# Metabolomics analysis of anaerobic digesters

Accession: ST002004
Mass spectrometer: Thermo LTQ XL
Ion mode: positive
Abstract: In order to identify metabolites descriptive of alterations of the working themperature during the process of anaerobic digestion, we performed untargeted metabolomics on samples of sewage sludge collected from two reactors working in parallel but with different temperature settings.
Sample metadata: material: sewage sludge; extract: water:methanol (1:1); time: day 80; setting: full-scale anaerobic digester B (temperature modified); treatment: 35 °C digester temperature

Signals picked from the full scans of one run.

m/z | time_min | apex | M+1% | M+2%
77.071 | 16.37 | 3.5e4 | - | -
242.087 | 16.37 | 1.3e4 | - | -
59.047 | 16.37 | 1.2e4 | - | -
257.967 | 16.37 | 1.1e4 | - | -
268.102 | 16.37 | 1.0e4 | - | -
372.347 | 16.37 | 9.3e3 | - | -
223.010 | 16.37 | 9.2e3 | - | -
286.106 | 16.38 | 1.2e4 | - | -
109.075 | 16.38 | 8.3e3 | - | -
436.943 | 16.40 | 8.8e3 | - | -
80.993 | 16.40 | 8.1e3 | - | -
411.322 | 16.40 | 8.1e3 | - | -
118.086 | 16.41 | 3.5e4 | - | -
139.991 | 16.41 | 1.0e4 | - | -
243.287 | 16.43 | 1.4e4 | - | -
274.273 | 16.43 | 1.2e4 | - | -
131.162 | 16.44 | 1.0e4 | - | -
87.091 | 16.46 | 8.2e4 | - | -
114.091 | 16.46 | 2.1e4 | - | -
191.022 | 16.46 | 1.2e4 | - | -
204.141 | 16.46 | 1.2e4 | - | -
480.279 | 16.46 | 9.9e3 | - | -
546.398 | 16.47 | 1.1e4 | - | -
139.991 | 16.47 | 1.1e4 | - | -
358.367 | 16.47 | 9.8e3 | - | -
365.157 | 16.47 | 9.4e3 | - | -
287.116 | 16.49 | 6.9e4 | 12 | -
165.965 | 16.49 | 3.6e4 | - | -
98.975 | 16.49 | 2.3e4 | - | -
138.938 | 16.49 | 1.6e4 | - | -
277.477 | 16.49 | 9.8e3 | - | -
165.109 | 16.50 | 1.6e5 | 6 | -
523.301 | 16.50 | 2.7e4 | - | -
202.019 | 16.50 | 9.0e3 | - | -
572.941 | 16.50 | 7.8e3 | - | -
158.001 | 16.50 | 7.7e3 | - | -
325.072 | 16.52 | 1.6e4 | - | -
180.994 | 16.52 | 1.4e4 | - | -
159.999 | 16.52 | 1.0e4 | - | -
163.132 | 16.52 | 9.5e3 | - | -
96.921 | 16.55 | 1.4e4 | - | -
464.305 | 16.55 | 1.1e4 | - | -
307.488 | 16.55 | 9.2e3 | - | -
197.955 | 16.56 | 9.7e3 | - | -
164.106 | 16.58 | 4.9e4 | - | -
183.061 | 16.58 | 1.1e4 | - | -
164.120 | 16.58 | 1.1e4 | - | -
507.327 | 16.59 | 2.0e4 | - | -
105.042 | 16.59 | 1.8e4 | - | -
117.113 | 16.61 | 1.5e4 | - | -
104.992 | 16.62 | 3.0e4 | - | -
356.472 | 16.62 | 1.3e4 | - | -
219.017 | 16.64 | 3.8e5 | - | -
268.097 | 16.64 | 2.1e4 | - | -
277.104 | 16.64 | 1.1e4 | - | -
305.156 | 16.64 | 8.7e3 | - | -
256.947 | 16.64 | 8.6e3 | - | -
77.071 | 16.65 | 2.1e4 | - | -
391.284 | 16.65 | 1.2e4 | - | -
182.991 | 16.65 | 9.2e3 | - | -
98.975 | 16.68 | 1.8e4 | - | -
306.263 | 16.68 | 9.8e3 | - | -
218.033 | 16.70 | 3.1e5 | - | -
176.139 | 16.70 | 3.3e4 | - | -
458.346 | 16.70 | 2.1e4 | - | -
167.963 | 16.70 | 2.1e4 | - | -
546.398 | 16.70 | 1.1e4 | - | -
165.109 | 16.71 | 1.8e5 | 7 | 5
180.978 | 16.71 | 1.1e5 | 17 | -
196.952 | 16.73 | 2.7e5 | 4 | -
204.994 | 16.73 | 6.0e4 | - | -
124.094 | 16.73 | 2.2e4 | - | -
317.989 | 16.73 | 1.2e4 | - | -
420.280 | 16.73 | 9.6e3 | - | -
72.879 | 16.73 | 8.7e3 | - | -
200.026 | 16.74 | 3.7e4 | - | -
155.154 | 16.74 | 1.3e4 | - | -
158.985 | 16.79 | 2.6e4 | - | -
370.294 | 16.79 | 1.7e4 | - | -
240.015 | 16.79 | 1.2e4 | - | -
131.162 | 16.79 | 1.1e4 | - | -
164.093 | 16.79 | 8.6e3 | - | -
146.093 | 16.80 | 2.1e4 | - | -
83.060 | 16.80 | 1.1e4 | - | -
288.117 | 16.80 | 1.1e4 | - | -
524.304 | 16.80 | 9.1e3 | - | -
197.960 | 16.80 | 9.0e3 | - | -
98.975 | 16.81 | 2.0e4 | - | -
104.107 | 16.81 | 1.2e4 | - | -
158.981 | 16.81 | 1.2e4 | - | -
243.287 | 16.83 | 1.2e4 | - | -
165.050 | 16.83 | 1.0e4 | - | -
330.336 | 16.84 | 9.0e3 | - | -
204.141 | 16.86 | 1.0e4 | - | -
165.109 | 16.89 | 1.5e5 | - | -
158.988 | 16.89 | 1.4e4 | - | -
268.102 | 16.89 | 1.4e4 | - | -
96.921 | 16.90 | 1.7e4 | - | -
158.986 | 16.92 | 1.9e4 | - | -
164.097 | 16.92 | 9.2e3 | - | -
287.116 | 16.93 | 7.6e4 | - | -
104.992 | 16.95 | 3.0e4 | - | -
193.142 | 16.95 | 9.0e3 | - | -
144.981 | 16.96 | 3.9e4 | - | -
206.991 | 16.96 | 2.8e4 | - | -
316.001 | 16.96 | 2.1e4 | - | -
567.328 | 16.96 | 1.6e4 | - | -
98.975 | 16.96 | 1.5e4 | - | -
124.086 | 16.96 | 1.3e4 | - | -
191.022 | 16.96 | 1.3e4 | - | -
306.263 | 16.96 | 1.0e4 | - | -
177.006 | 16.96 | 9.1e3 | - | -
218.943 | 16.96 | 8.8e3 | - | -
330.897 | 16.96 | 7.6e3 | - | -
391.284 | 16.98 | 1.1e4 | - | -
114.892 | 16.98 | 1.1e4 | - | -
112.895 | 16.99 | 3.1e4 | - | -
302.305 | 16.99 | 1.4e4 | - | -
168.122 | 16.99 | 1.1e4 | - | -
183.975 | 16.99 | 7.8e3 | - | -
199.180 | 17.01 | 9.2e3 | - | -
223.005 | 17.02 | 2.2e4 | - | -
225.002 | 17.02 | 1.1e4 | - | -
325.071 | 17.04 | 1.5e4 | - | -
158.012 | 17.05 | 1.2e5 | - | -
193.142 | 17.05 | 8.3e3 | - | -
200.027 | 17.07 | 2.2e4 | - | -
77.071 | 17.07 | 2.0e4 | - | -
287.116 | 17.08 | 6.9e4 | - | -
59.061 | 17.08 | 2.6e4 | - | -
237.978 | 17.10 | 1.7e4 | - | -
611.354 | 17.10 | 1.2e4 | - | -
129.102 | 17.10 | 1.0e4 | - | -
286.119 | 17.11 | 1.9e4 | - | -
180.994 | 17.11 | 1.5e4 | - | -
164.121 | 17.11 | 1.3e4 | - | -
201.020 | 17.11 | 9.6e3 | - | -
480.278 | 17.11 | 9.6e3 | - | -
59.062 | 17.11 | 8.5e3 | - | -
59.047 | 17.13 | 1.2e4 | - | -
81.520 | 17.13 | 9.3e3 | - | -
171.148 | 17.14 | 6.6e4 | - | -
163.968 | 17.14 | 5.8e4 | - | -
164.106 | 17.14 | 5.1e4 | - | -
414.321 | 17.14 | 2.7e4 | - | -
163.132 | 17.14 | 8.2e3 | - | -
208.990 | 17.16 | 2.3e4 | - | -
90.525 | 17.16 | 8.4e3 | - | -
158.996 | 17.17 | 1.9e5 | - | -
98.975 | 17.17 | 2.0e4 | - | -
274.273 | 17.17 | 1.2e4 | - | -
202.018 | 17.19 | 1.3e4 | - | -
199.940 | 17.19 | 9.3e3 | - | -
306.263 | 17.19 | 9.0e3 | - | -
232.929 | 17.19 | 8.2e3 | - | -
81.044 | 17.20 | 1.2e4 | - | -
139.990 | 17.20 | 1.1e4 | - | -
325.072 | 17.22 | 1.4e4 | - | -
458.349 | 17.22 | 1.4e4 | - | -
277.104 | 17.25 | 7.7e3 | - | -
158.996 | 17.26 | 1.9e5 | 7 | -
158.012 | 17.26 | 1.2e5 | - | -
286.118 | 17.26 | 2.0e4 | - | -
164.118 | 17.26 | 1.4e4 | - | -
197.960 | 17.26 | 8.4e3 | - | -
146.093 | 17.28 | 1.8e4 | - | -
546.398 | 17.28 | 1.5e4 | - | -
240.015 | 17.28 | 8.4e3 | - | -
256.939 | 17.29 | 1.4e4 | - | -
326.067 | 17.29 | 1.1e4 | - | -
155.154 | 17.29 | 1.1e4 | - | -
317.989 | 17.29 | 9.9e3 | - | -
217.104 | 17.29 | 7.8e3 | - | -
178.125 | 17.30 | 2.1e4 | - | -
256.953 | 17.30 | 1.0e4 | - | -
200.042 | 17.30 | 9.2e3 | - | -
182.991 | 17.30 | 7.8e3 | - | -
200.104 | 17.30 | 7.5e3 | - | -
267.171 | 17.32 | 1.3e4 | - | -
256.947 | 17.32 | 9.7e3 | - | -
98.975 | 17.33 | 1.4e4 | - | -
288.117 | 17.33 | 1.2e4 | - | -
114.892 | 17.33 | 1.0e4 | - | -
118.086 | 17.35 | 2.3e4 | - | -
207.159 | 17.35 | 8.9e3 | - | -
101.070 | 17.36 | 5.8e4 | - | -
200.018 | 17.36 | 2.0e4 | - | -
358.367 | 17.36 | 1.0e4 | - | -
200.026 | 17.38 | 2.9e4 | - | -
146.094 | 17.38 | 2.0e4 | - | -
164.103 | 17.38 | 1.6e4 | - | -
166.114 | 17.38 | 1.5e4 | - | -
420.279 | 17.38 | 1.0e4 | - | -
82.026 | 17.38 | 8.2e3 | - | -
273.167 | 17.38 | 8.0e3 | - | -
279.158 | 17.39 | 2.1e4 | - | -
325.072 | 17.39 | 1.6e4 | - | -
81.987 | 17.41 | 4.4e4 | - | -
168.122 | 17.42 | 9.9e3 | - | -
305.156 | 17.42 | 9.5e3 | - | -
77.071 | 17.44 | 2.1e4 | - | -
59.066 | 17.45 | 7.7e3 | - | -
219.017 | 17.47 | 2.7e5 | - | -
114.091 | 17.47 | 1.8e4 | - | -
225.002 | 17.47 | 1.1e4 | - | -
217.104 | 17.47 | 9.4e3 | - | -
298.993 | 17.48 | 1.0e4 | - | -
165.109 | 17.50 | 1.8e5 | - | -
105.042 | 17.50 | 1.7e4 | - | -
286.108 | 17.50 | 1.6e4 | - | -
109.075 | 17.50 | 1.0e4 | - | -
158.986 | 17.51 | 1.4e4 | - | -
233.078 | 17.51 | 7.6e3 | - | -
200.019 | 17.53 | 3.2e4 | - | -
118.086 | 17.53 | 3.1e4 | - | -
286.119 | 17.53 | 2.2e4 | - | -
140.001 | 17.54 | 4.2e5 | - | -
104.992 | 17.54 | 2.2e4 | - | -
150.094 | 17.54 | 1.1e4 | - | -
317.989 | 17.56 | 1.1e4 | - | -
191.022 | 17.57 | 8.6e3 | - | -
167.110 | 17.57 | 7.6e3 | - | -
77.071 | 17.59 | 2.1e4 | - | -
199.180 | 17.59 | 9.9e3 | - | -
164.123 | 17.59 | 9.4e3 | - | -
164.099 | 17.59 | 8.4e3 | - | -
81.987 | 17.60 | 4.5e4 | - | -
268.097 | 17.60 | 2.0e4 | - | -
114.091 | 17.60 | 1.6e4 | - | -
197.960 | 17.60 | 9.5e3 | - | -
158.983 | 17.60 | 8.1e3 | - | -
242.087 | 17.62 | 1.1e4 | - | -
358.011 | 17.62 | 8.2e3 | - | -
436.253 | 17.62 | 8.0e3 | - | -
114.892 | 17.63 | 1.1e4 | - | -
302.305 | 17.63 | 1.0e4 | - | -
109.075 | 17.63 | 9.2e3 | - | -
207.158 | 17.63 | 8.7e3 | - | -
194.489 | 17.65 | 8.8e3 | - | -
305.156 | 17.66 | 9.1e3 | - | -
546.399 | 17.68 | 1.4e4 | - | -
243.287 | 17.68 | 1.2e4 | - | -
124.086 | 17.68 | 1.1e4 | - | -
197.955 | 17.68 | 1.1e4 | - | -
131.162 | 17.68 | 1.1e4 | - | -
241.528 | 17.68 | 9.9e3 | - | -
123.089 | 17.68 | 7.9e3 | - | -
140.001 | 17.69 | 4.1e5 | - | -
118.086 | 17.69 | 3.4e4 | - | -
286.106 | 17.69 | 1.4e4 | - | -
96.921 | 17.69 | 1.3e4 | - | -
391.284 | 17.69 | 1.1e4 | - | -
105.042 | 17.71 | 1.3e4 | - | -
146.093 | 17.72 | 1.5e4 | - | -
326.066 | 17.72 | 1.3e4 | - | -
185.021 | 17.72 | 8.9e3 | - | -
180.994 | 17.74 | 1.2e4 | - | -
256.952 | 17.74 | 1.1e4 | - | -
225.002 | 17.74 | 7.7e3 | - | -
325.073 | 17.77 | 1.8e4 | - | -
200.042 | 17.77 | 1.0e4 | - | -
420.279 | 17.77 | 9.4e3 | - | -
104.107 | 17.78 | 1.3e4 | - | -
218.996 | 17.80 | 2.5e4 | - | -
98.975 | 17.80 | 1.8e4 | - | -
164.121 | 17.80 | 9.5e3 | - | -
480.279 | 17.81 | 1.2e4 | - | -
83.060 | 17.81 | 1.1e4 | - | -
69.044 | 17.81 | 1.1e4 | - | -
240.015 | 17.81 | 7.9e3 | - | -
262.981 | 17.83 | 1.4e4 | - | -
117.113 | 17.84 | 1.7e4 | - | -
146.094 | 17.84 | 9.3e3 | - | -
197.960 | 17.84 | 7.7e3 | - | -
256.946 | 17.84 | 7.6e3 | - | -
158.984 | 17.86 | 1.5e4 | - | -
146.980 | 17.87 | 1.9e4 | - | -
60.057 | 17.87 | 1.3e4 | - | -
268.102 | 17.87 | 9.8e3 | - | -
164.121 | 17.87 | 8.7e3 | - | -
165.109 | 17.88 | 1.8e5 | - | -
87.091 | 17.88 | 2.4e4 | - | -
81.987 | 17.90 | 3.3e4 | - | -
164.049 | 17.91 | 1.5e4 | - | -
150.094 | 17.91 | 1.3e4 | - | -
288.117 | 17.91 | 1.1e4 | - | -
139.987 | 17.91 | 8.7e3 | - | -
81.044 | 17.93 | 8.0e3 | - | -
164.103 | 17.94 | 2.5e4 | - | -
151.096 | 17.94 | 1.7e4 | - | -
202.027 | 17.94 | 1.3e4 | - | -
287.116 | 17.96 | 8.0e4 | - | -
101.070 | 17.96 | 4.9e4 | - | -
268.097 | 17.96 | 2.4e4 | - | -
118.086 | 17.96 | 2.0e4 | - | -
146.093 | 17.97 | 1.9e4 | - | -
204.141 | 17.97 | 1.4e4 | - | -
180.994 | 17.97 | 1.1e4 | - | -
163.132 | 17.97 | 1.1e4 | - | -
199.001 | 17.97 | 1.0e4 | - | -
464.305 | 17.97 | 1.0e4 | - | -
155.154 | 17.97 | 8.3e3 | - | -
164.115 | 17.99 | 4.7e4 | - | -
200.018 | 17.99 | 2.1e4 | - | -
286.106 | 17.99 | 1.4e4 | - | -
255.989 | 17.99 | 1.1e4 | - | -
104.992 | 18.00 | 1.9e4 | - | -
140.001 | 18.02 | 4.1e5 | - | -
178.125 | 18.02 | 2.3e4 | - | -
117.113 | 18.02 | 1.8e4 | - | -
286.108 | 18.02 | 1.8e4 | - | -
98.975 | 18.02 | 1.5e4 | - | -
358.367 | 18.02 | 1.4e4 | - | -
164.099 | 18.02 | 1.1e4 | - | -
181.978 | 18.02 | 1.1e4 | - | -
197.955 | 18.02 | 9.1e3 | - | -
166.114 | 18.03 | 1.3e4 | - | -
192.141 | 18.05 | 4.6e4 | - | -
200.026 | 18.05 | 2.9e4 | - | -
164.115 | 18.05 | 2.5e4 | - | -
204.015 | 18.06 | 2.8e4 | - | -
158.986 | 18.06 | 2.1e4 | - | -
74.096 | 18.08 | 1.3e5 | - | -
165.115 | 18.08 | 1.0e4 | - | -
377.007 | 18.08 | 9.0e3 | - | -
330.336 | 18.08 | 9.0e3 | - | -
139.991 | 18.08 | 8.2e3 | - | -
140.001 | 18.11 | 3.2e5 | - | -
202.018 | 18.11 | 1.1e4 | - | -
146.099 | 18.11 | 9.1e3 | - | -
158.982 | 18.11 | 7.9e3 | - | -
81.987 | 18.15 | 4.1e4 | - | -
114.892 | 18.15 | 1.1e4 | - | -
98.975 | 18.15 | 1.0e4 | - | -
150.094 | 18.17 | 1.3e4 | - | -
225.002 | 18.17 | 1.0e4 | - | -
328.321 | 18.17 | 8.0e3 | - | -
139.988 | 18.17 | 7.6e3 | - | -
200.019 | 18.18 | 2.4e4 | - | -
287.116 | 18.20 | 9.8e4 | - | -
502.372 | 18.20 | 2.5e4 | - | -
455.347 | 18.20 | 1.9e4 | - | -
286.106 | 18.20 | 1.6e4 | - | -
117.113 | 18.20 | 1.2e4 | - | -
261.130 | 18.20 | 1.1e4 | - | -
306.263 | 18.20 | 9.4e3 | - | -
372.346 | 18.20 | 9.1e3 | - | -
256.950 | 18.20 | 8.2e3 | - | -
199.180 | 18.20 | 7.9e3 | - | -
213.934 | 18.21 | 1.5e4 | - | -
168.122 | 18.21 | 1.3e4 | - | -
198.950 | 18.21 | 1.2e4 | - | -
60.057 | 18.21 | 1.1e4 | - | -
241.528 | 18.23 | 1.1e4 | - | -
131.162 | 18.23 | 8.9e3 | - | -
286.118 | 18.24 | 2.8e4 | - | -
153.089 | 18.24 | 1.1e4 | - | -
546.398 | 18.24 | 1.1e4 | - | -
98.975 | 18.26 | 1.7e4 | - | -
200.026 | 18.27 | 2.0e4 | - | -
165.109 | 18.29 | 1.7e5 | - | -
219.036 | 18.29 | 1.3e4 | - | -
185.021 | 18.29 | 8.7e3 | - | -
59.066 | 18.29 | 8.3e3 | - | -
181.028 | 18.30 | 3.9e5 | - | -
287.116 | 18.30 | 1.0e5 | - | -
286.121 | 18.30 | 1.4e4 | - | -
420.279 | 18.30 | 1.3e4 | - | -
114.892 | 18.30 | 1.3e4 | - | -
200.019 | 18.32 | 2.4e4 | - | -
326.067 | 18.32 | 1.3e4 | - | -
164.118 | 18.32 | 1.2e4 | - | -
200.042 | 18.32 | 1.1e4 | - | -
158.996 | 18.33 | 1.3e5 | - | -
118.086 | 18.33 | 1.8e4 | - | -
140.003 | 18.33 | 7.7e3 | - | -
74.096 | 18.35 | 1.2e5 | - | -
325.072 | 18.35 | 1.6e4 | - | -
164.140 | 18.35 | 1.5e4 | - | -
286.122 | 18.36 | 1.1e4 | - | -
330.336 | 18.36 | 1.0e4 | - | -
146.093 | 18.38 | 1.8e4 | - | -
105.042 | 18.38 | 1.6e4 | - | -
326.066 | 18.39 | 2.0e4 | - | -
567.328 | 18.39 | 1.5e4 | - | -
164.079 | 18.39 | 1.3e4 | - | -
256.951 | 18.39 | 1.0e4 | - | -
480.279 | 18.39 | 9.0e3 | - | -
267.171 | 18.39 | 8.8e3 | - | -
287.116 | 18.41 | 8.3e4 | - | -
184.045 | 18.42 | 1.6e4 | - | -
158.986 | 18.42 | 1.4e4 | - | -
60.045 | 18.44 | 9.5e3 | - | -
164.102 | 18.47 | 1.6e4 | - | -
202.027 | 18.48 | 9.3e3 | - | -
524.305 | 18.48 | 9.0e3 | - | -
124.095 | 18.50 | 2.3e4 | - | -
183.047 | 18.50 | 1.4e4 | - | -
79.991 | 18.50 | 8.6e3 | - | -
168.122 | 18.50 | 7.6e3 | - | -
